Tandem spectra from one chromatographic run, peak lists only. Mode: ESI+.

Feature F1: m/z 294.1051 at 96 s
* 84.960/0.16
* 193.867/0.06
* 261.705/0.06
* 271.013/0.06
* 294.104/1.00

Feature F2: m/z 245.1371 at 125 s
* 51.002/0.05
* 86.097/0.18
* 96.045/0.08
* 97.065/0.06
* 125.096/0.09
* 167.107/0.08
* 245.136/1.00

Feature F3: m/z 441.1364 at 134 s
* 64.052/0.05
* 123.044/0.14
* 129.102/0.05
* 133.014/0.06
* 225.049/0.07
* 271.061/0.12
* 354.944/0.07
* 441.132/1.00

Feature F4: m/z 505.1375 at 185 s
* 89.060/0.02
* 163.028/0.04
* 179.002/0.08
* 197.012/0.42
* 215.022/0.18
* 249.043/0.02
* 267.054/0.72
* 285.065/0.23
* 295.049/1.00
* 311.080/0.06
* 313.060/0.15
* 459.136/0.03

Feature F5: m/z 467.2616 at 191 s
* 69.034/0.10
* 89.060/0.04
* 95.049/0.04
* 107.115/0.03
* 133.086/0.03
* 159.888/0.03
* 179.167/0.03
* 243.801/0.03
* 251.088/0.03
* 251.126/0.06
* 265.142/0.05
* 309.169/0.06
* 351.178/0.09
* 409.221/0.09
* 449.251/0.10
* 467.265/1.00

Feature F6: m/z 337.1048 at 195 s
* 51.951/0.02
* 81.070/0.03
* 95.050/0.02
* 109.065/0.02
* 111.081/0.02
* 119.086/0.02
* 125.096/0.03
* 135.080/0.02
* 149.095/0.02
* 184.840/0.02
* 191.141/0.02
* 237.112/0.03
* 249.145/0.02
* 273.146/0.02
* 319.152/0.03
* 319.186/0.03
* 337.105/1.00

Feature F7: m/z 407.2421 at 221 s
* 55.055/0.05
* 59.049/0.04
* 61.964/0.03
* 69.070/0.04
* 73.104/0.04
* 99.044/0.05
* 107.086/0.05
* 107.899/0.04
* 123.042/0.06
* 131.085/0.04
* 149.058/0.05
* 149.096/0.11
* 150.100/0.05
* 307.154/0.05
* 333.204/0.04
* 407.245/1.00

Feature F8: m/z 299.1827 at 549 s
* 161.171/0.06
* 253.177/0.15
* 299.183/1.00

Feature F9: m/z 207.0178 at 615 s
* 115.964/1.00
* 116.972/0.06
* 133.975/0.43
* 156.991/0.07
* 165.991/0.09
* 184.002/0.15

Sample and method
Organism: Homo sapiens
Acquired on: Q Exactive
Method: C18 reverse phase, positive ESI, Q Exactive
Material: skin swab
Treatment: bacteriophage therapy with antibiotics
Time: day 10
Clinical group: Staphylococcus aureus device infection
Extract: ethanol-water (1:1)
Dataset: Bacteriophage
Keywords: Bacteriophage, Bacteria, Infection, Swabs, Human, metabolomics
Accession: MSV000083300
